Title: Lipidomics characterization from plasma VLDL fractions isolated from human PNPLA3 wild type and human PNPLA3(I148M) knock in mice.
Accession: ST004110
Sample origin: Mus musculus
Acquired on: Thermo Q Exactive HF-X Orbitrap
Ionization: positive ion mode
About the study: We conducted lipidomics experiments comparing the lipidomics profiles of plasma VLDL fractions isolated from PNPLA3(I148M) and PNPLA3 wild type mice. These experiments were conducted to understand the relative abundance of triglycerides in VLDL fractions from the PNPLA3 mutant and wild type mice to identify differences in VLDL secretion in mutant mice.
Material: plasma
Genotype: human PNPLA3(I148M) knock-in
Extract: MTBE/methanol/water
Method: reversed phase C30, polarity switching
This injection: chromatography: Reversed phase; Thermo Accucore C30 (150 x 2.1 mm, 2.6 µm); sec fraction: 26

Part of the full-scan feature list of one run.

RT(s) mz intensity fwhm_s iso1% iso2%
1523 309.167 5.6e5 9 - -
1523 247.155 5.2e5 8 - -
1523 367.245 5.1e5 11 - -
1523 439.204 4.9e5 6 - -
1523 222.135 4.8e5 12 - -
1523 351.214 4.6e5 9 - -
1523 279.193 4.5e5 28 - -
1523 347.255 4.2e5 17 - -
1523 289.117 4.1e5 54 - -
1523 230.186 4.1e5 12 - -
1523 356.204 4.1e5 7 - -
1523 280.176 4.1e5 11 - -
1523 213.207 4.0e5 12 - -
1523 467.236 4.0e5 5 - -
1523 382.183 3.8e5 6 - -
1523 233.140 3.7e5 8 - -
1523 345.240 3.6e5 11 - -
1523 469.252 3.5e5 4 - -
1523 412.318 3.5e5 10 - -
1523 307.224 3.4e5 33 - -
1523 204.957 3.4e5 4 - -
1523 267.156 3.4e5 15 - -
1523 319.188 3.4e5 11 - -
1523 205.075 3.3e5 11 - -
1523 451.203 3.3e5 4 - -
1523 305.172 3.2e5 13 - -
1523 266.198 3.2e5 19 - -
1523 349.210 3.1e5 6 - -
1523 335.182 3.1e5 10 - -
1523 349.198 2.9e5 11 - -
1523 350.193 2.9e5 7 - -
1523 363.250 2.8e5 12 - -
1523 263.161 2.8e5 11 - -
1523 369.224 2.8e5 11 - -
1523 250.166 2.7e5 16 - -
1523 238.130 2.7e5 9 - -
1523 355.245 2.7e5 14 - -
1523 393.236 2.7e5 9 - -
1523 225.033 2.6e5 5 - -
1523 285.192 2.6e5 21 - -
1523 365.155 2.6e5 10 - -
1523 250.129 2.6e5 12 - -
1523 317.194 2.5e5 35 - -
1523 317.208 2.3e5 16 - -
1523 397.231 2.3e5 7 - -
1523 272.135 2.3e5 7 - -
1523 465.219 2.3e5 4 - -
1523 205.108 2.2e5 11 - -
1523 213.005 2.2e5 3 - -
1523 401.302 2.2e5 20 - -
1523 303.193 2.0e5 11 - -
1523 365.266 2.0e5 18 - -
1523 265.141 2.0e5 8 - -
1523 423.246 2.0e5 5 - -
1523 277.177 1.9e5 20 - -
1523 245.161 1.8e5 25 - -
1524 213.171 8.3e5 20 - -
1524 249.155 8.0e5 9 - -
1524 321.203 8.0e5 12 - -
1524 283.188 7.6e5 27 - -
1524 210.173 6.2e5 6 - -
1524 351.250 4.4e5 16 - -
1524 381.236 3.9e5 6 - -
1524 441.220 3.7e5 8 - -
1524 333.203 3.5e5 9 - -
1524 232.121 3.3e5 7 - -
1524 421.230 3.0e5 4 - -
1524 437.225 3.0e5 6 - -
1524 322.198 2.6e5 8 - -
1524 273.085 2.4e5 11 - -
1524 407.215 2.4e5 7 - -
1524 289.202 2.0e5 13 - -
1524 220.156 2.0e5 11 - -
1524 330.167 1.8e5 8 - -
1525 301.223 4.2e5 14 - -
1525 291.193 3.5e5 14 - -
1525 242.172 3.5e5 10 - -
1525 233.176 3.0e5 13 - -
1525 334.198 2.9e5 5 - -
1525 269.065 2.2e5 5 - -
1525 224.913 1.8e5 11 - -
1525 315.239 1.6e5 8 - -
1526 295.224 6.8e5 15 - -
1526 211.093 6.1e5 12 - -
1526 269.233 4.6e5 10 - -
1526 280.097 4.2e5 17 - -
1526 352.209 3.5e5 9 - -
1526 243.019 3.1e5 9 - -
1526 305.245 2.8e5 15 - -
1526 216.146 2.6e5 26 - -
1526 327.214 2.6e5 27 - -
1526 387.323 2.5e5 13 - -
1526 339.250 2.4e5 21 - -
1526 320.183 2.3e5 11 - -
1526 369.261 1.7e5 6 - -
1527 269.172 8.0e5 28 - -
1527 398.303 5.3e5 11 - -
1527 293.208 5.1e5 23 - -
1527 347.230 5.0e5 9 - -
1527 331.224 3.8e5 18 - -
1527 403.318 3.1e5 14 - -
1527 240.182 3.1e5 25 - -
1527 309.240 2.7e5 27 - -
1527 257.197 2.5e5 13 - -
1527 201.171 2.5e5 28 - -
1528 242.198 4.5e5 10 - -
1528 305.208 4.2e5 13 - -
1528 234.135 3.5e5 21 - -
1528 325.234 3.0e5 25 - -
1528 349.271 2.9e5 11 - -
1528 299.208 2.1e5 11 - -
1528 333.215 1.8e5 8 - -
1528 268.196 1.8e5 15 - -
1528 270.192 1.7e5 13 - -
1528 202.192 1.6e5 12 - -
1529 271.188 8.7e5 28 - -
1529 215.162 8.1e5 12 - -
1529 316.151 2.2e5 16 - -
1529 275.186 1.9e5 14 - -
1530 235.192 5.0e5 19 - -
1530 259.188 2.9e5 15 - -
1530 224.114 1.7e5 9 - -
1530 335.255 7.5e5 19 20 -
1530 314.152 4.7e5 13 - -
1530 321.178 2.7e5 12 - -
1530 217.166 2.4e5 21 - -
1530 360.158 2.3e5 11 - -
1530 290.197 1.5e5 16 - -
1531 275.123 7.4e5 17 - -
1531 311.219 4.8e5 21 - -
1531 292.151 4.3e5 11 - -
1531 288.178 4.2e5 16 - -
1531 230.161 2.2e5 17 - -
1531 247.176 2.0e5 15 - -
1531 384.287 1.7e5 11 - -
1532 249.146 6.7e5 18 - -
1532 225.161 4.3e5 12 - -
1532 275.161 4.2e5 25 - -
1532 383.252 1.7e5 12 - -
1532 225.207 1.5e5 6 - -
1533 242.035 8.3e5 4 - -
1533 256.087 4.9e5 4 - -
1533 225.181 4.0e5 16 - -
1534 573.901 8.5e5 5 - -
1534 257.090 1.9e5 19 - -
1535 273.192 3.0e5 19 - -
1535 274.166 1.8e5 18 - -
1535 248.162 1.6e5 17 - -
1536 314.193 2.2e5 14 - -
1538 294.167 3.1e5 20 - -
1538 359.215 2.3e5 14 - -
1538 260.183 1.8e5 17 - -
1538 242.161 3.6e5 38 - -
1538 302.193 2.7e5 20 - -
1538 307.031 1.6e5 20 - -
1539 285.203 2.4e5 23 - -
1539 301.198 2.2e5 14 - -
1539 214.166 1.7e5 20 - -
1540 228.074 1.9e5 26 - -
1541 287.182 5.8e5 18 - -
1541 246.176 2.6e5 17 - -
1542 220.070 3.0e5 16 - -
1542 247.050 2.7e5 26 - -
1543 296.971 2.6e5 24 - -
1544 218.071 6.1e5 19 - -
1544 248.106 4.5e5 19 - -
1544 248.151 3.5e5 20 - -
1544 250.104 2.3e5 17 - -
1544 316.002 2.2e5 23 - -
1544 296.109 2.1e5 16 - -
1544 399.244 2.0e5 13 - -
1545 351.128 4.3e5 21 - -
1545 227.090 4.1e5 19 - -
1545 294.111 3.8e5 19 - -
1546 353.124 2.0e5 21 - -
1547 245.054 7.6e5 24 - -
1552 323.932 1.5e5 26 - -
1555 225.066 3.7e5 42 - -
1555 224.068 1.6e5 49 - -
1557 758.570 7.7e5 4 53 -
1557 760.584 3.4e5 4 - -
1557 753.614 3.3e5 4 - -
1557 786.601 2.6e5 4 - -
1565 223.015 1.8e5 17 - -
1566 242.035 6.2e5 5 - -
1566 758.570 4.8e5 5 - -
1566 256.087 2.4e5 7 - -
1566 753.614 2.2e5 6 - -
1566 223.989 1.9e5 6 - -
1566 201.008 1.8e5 5 - -
1566 286.025 1.7e5 4 - -
1566 526.432 1.7e5 6 - -
1566 305.157 1.6e5 4 - -
1575 242.035 4.3e5 5 - -
1575 758.570 2.9e5 5 54 -
1575 482.406 2.7e5 5 - -
1575 526.432 2.5e5 5 - -
1575 352.321 1.8e5 5 - -
1575 570.458 1.7e5 6 - -
1575 681.651 1.6e5 6 - -
1582 417.176 2.4e5 44 19 -
1719 701.619 2.7e5 4 46 -
